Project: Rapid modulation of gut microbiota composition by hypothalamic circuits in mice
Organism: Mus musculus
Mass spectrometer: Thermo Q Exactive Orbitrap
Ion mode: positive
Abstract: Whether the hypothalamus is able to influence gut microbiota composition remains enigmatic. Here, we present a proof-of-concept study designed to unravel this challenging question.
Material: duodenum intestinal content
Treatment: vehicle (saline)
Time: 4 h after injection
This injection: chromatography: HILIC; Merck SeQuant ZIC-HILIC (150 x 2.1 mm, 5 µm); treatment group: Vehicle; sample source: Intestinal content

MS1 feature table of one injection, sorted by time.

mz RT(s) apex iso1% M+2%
132.0967 1681 4.0e4 - -
82.0527 1685 7.4e4 - -
83.0805 1688 2.8e5 - -
83.0536 1688 1.1e5 - -
107.9668 1691 1.1e6 - -
74.0600 1691 3.3e5 - -
330.2786 1691 3.6e4 - -
177.1021 1691 3.5e4 - -
72.0808 1694 6.9e5 - -
108.0681 1694 6.6e5 - -
60.0447 1694 5.5e5 - -
114.0621 1694 1.4e5 - -
480.3677 1694 3.7e4 - -
83.0579 1697 6.1e5 - -
189.8882 1697 4.5e4 - -
538.5187 1697 3.7e4 - -
130.0862 1701 1.9e6 - -
62.0603 1704 5.5e5 - -
79.9898 1704 4.3e5 - -
82.0527 1704 9.6e4 - -
425.3369 1704 6.8e4 - -
227.9562 1704 6.3e4 - -
110.0599 1704 5.4e4 - -
186.0872 1704 5.0e4 - -
533.3249 1704 4.8e4 - -
180.0878 1704 4.7e4 - -
209.1383 1704 4.1e4 - -
283.1033 1704 3.9e4 - -
123.0552 1707 1.1e6 - -
74.0964 1707 8.4e5 - -
83.0579 1707 6.4e5 - -
94.0525 1707 5.3e5 - -
96.0637 1707 5.0e5 - -
67.0418 1707 4.1e5 - -
110.0200 1707 2.0e5 - -
84.0443 1707 1.2e5 - -
186.9299 1707 9.7e4 - -
91.0883 1707 3.9e4 - -
130.0498 1710 3.8e5 - -
154.0610 1713 4.1e4 - -
114.0738 1713 3.6e4 - -
228.1704 1723 3.8e4 - -
105.0424 1726 1.3e6 - -
114.0628 1726 1.3e5 - -
114.0339 1726 5.4e4 - -
220.9773 1726 5.2e4 - -
337.2731 1726 4.0e4 - -
396.3102 1726 3.9e4 - -
377.2987 1726 3.4e4 - -
108.0681 1729 6.4e5 - -
84.0442 1729 1.6e5 - -
184.9329 1729 1.4e5 - -
225.9593 1729 7.9e4 - -
171.0763 1729 5.3e4 - -
780.5503 1729 3.4e4 - -
130.0498 1733 4.6e5 - -
758.5688 1733 9.2e4 - -
786.5996 1733 6.4e4 - -
95.0572 1733 6.2e4 - -
183.1127 1733 4.4e4 - -
782.5670 1733 4.2e4 - -
61.0480 1733 3.7e4 - -
135.0790 1733 3.6e4 - -
212.1392 1733 3.4e4 - -
126.0913 1733 3.4e4 - -
74.0600 1742 3.0e5 - -
66.0340 1742 2.0e5 - -
198.9067 1742 4.4e4 - -
84.0606 1742 4.3e4 - -
214.1548 1742 3.6e4 - -
108.0808 1742 3.4e4 - -
102.0913 1745 1.1e6 6 -
84.0574 1745 1.0e6 - -
60.0447 1745 8.3e5 - -
61.0399 1745 6.9e5 - -
60.0810 1745 4.4e5 - -
369.3510 1745 9.1e4 36 -
256.2632 1745 8.5e4 - -
280.2631 1745 8.3e4 - -
196.9096 1745 4.9e4 - -
190.1073 1745 4.6e4 - -
390.2998 1745 4.4e4 - -
284.2943 1745 4.0e4 - -
387.2888 1745 3.7e4 - -
170.0963 1745 3.6e4 - -
86.0599 1749 3.9e5 - -
113.0344 1749 7.3e4 - -
167.0563 1749 5.0e4 - -
83.0569 1752 3.2e5 - -
83.0404 1752 3.1e5 10 -
83.0691 1752 7.2e4 - -
83.0745 1752 4.2e4 - -
331.2833 1752 4.0e4 - -
112.0757 1752 3.7e4 - -
85.0765 1752 3.6e4 - -
263.2366 1752 3.4e4 - -
84.0443 1758 1.6e5 - -
85.0606 1758 5.9e4 - -
150.0913 1758 3.8e4 - -
137.0509 1758 3.4e4 - -
144.9821 1762 1.9e6 - -
72.0808 1762 8.3e5 - -
88.0757 1762 5.2e5 - -
60.0810 1762 4.2e5 - -
85.0840 1762 3.0e5 - -
114.0703 1762 1.2e5 - -
355.2835 1762 5.5e4 - -
787.6019 1762 3.8e4 - -
224.1392 1762 3.6e4 - -
152.0541 1762 3.4e4 - -
83.0804 1765 3.0e5 - -
114.0990 1765 4.6e4 - -
84.0574 1768 8.2e5 - -
81.0422 1771 7.8e4 - -
766.5335 1771 3.7e4 - -
204.0866 1771 3.5e4 - -
60.0447 1778 5.0e5 - -
759.5709 1778 4.9e4 - -
90.0942 1781 4.0e4 - -
83.0580 1787 4.7e5 - -
60.0811 1794 4.5e5 - -
114.0623 1794 1.2e5 - -
137.0458 1800 1.2e6 - -
83.0405 1800 1.8e5 - -
82.0527 1800 7.6e4 - -
83.0809 1803 1.9e5 - -
114.0988 1803 3.8e4 - -
89.0791 1806 3.5e4 - -
72.0809 1810 7.7e5 - -
67.0418 1810 3.0e5 - -
81.0423 1813 1.3e5 - -
144.9822 1832 1.9e6 - -
84.0574 1832 4.6e5 - -
146.9803 1835 9.2e5 - -
76.0394 1835 6.2e5 - -
61.0399 1835 3.4e5 - -
81.0647 1839 4.6e4 - -
81.0259 1839 3.8e4 - -
104.0706 1842 8.0e5 - -
86.0600 1842 4.7e5 5 -
114.0626 1842 1.2e5 - -
60.0811 1845 4.4e5 - -
83.0802 1845 1.5e5 - -
95.0641 1845 4.5e4 - -
102.0914 1858 5.3e5 - -
114.0624 1858 1.1e5 - -
61.0399 1861 3.5e5 - -
169.1335 1861 3.7e4 - -
100.0757 1865 1.5e6 - -
137.0458 1865 1.0e6 - -
64.0160 1865 1.0e6 - -
72.0809 1865 8.5e5 - -
115.0696 1865 6.2e5 - -
60.0811 1865 4.8e5 - -
79.9898 1865 4.4e5 - -
67.0418 1865 3.2e5 - -
84.0574 1868 5.2e5 - -
98.0601 1868 3.1e5 - -
82.0527 1868 7.6e4 - -
76.0394 1874 6.2e5 - -
61.0399 1877 3.1e5 - -
83.0398 1877 1.8e5 - -
64.0160 1881 9.9e5 - -
137.0458 1887 1.1e6 - -
130.1591 1887 1.0e6 - -
104.0706 1887 8.1e5 - -
81.0425 1887 1.0e5 - -
82.0526 1890 6.8e4 - -
104.0706 1900 7.2e5 - -
61.0399 1900 3.4e5 - -
64.0160 1903 8.4e5 - -
83.0578 1913 4.5e5 - -
62.0603 1913 3.9e5 - -
114.0623 1913 1.0e5 - -
114.0614 1913 7.4e4 - -
88.0393 1919 1.0e6 - -
76.0394 1919 5.4e5 - -
146.9803 1923 1.3e6 - -
72.0809 1923 9.4e5 - -
74.0965 1923 9.1e5 - -
104.0706 1923 8.0e5 - -
137.0513 1923 3.6e4 - -
130.1591 1932 1.3e6 - -
105.0425 1932 9.6e5 - -
81.0259 1932 3.9e4 - -
130.1591 1945 1.4e6 - -
137.0458 1945 1.0e6 - -
104.0706 1945 7.9e5 - -
76.0394 1945 5.6e5 - -
84.0574 1945 5.0e5 - -
61.0399 1945 3.4e5 - -
114.0990 1945 3.4e4 - -
83.0807 1948 1.8e5 - -
76.0394 1958 5.4e5 - -
102.0914 1961 5.6e5 - -
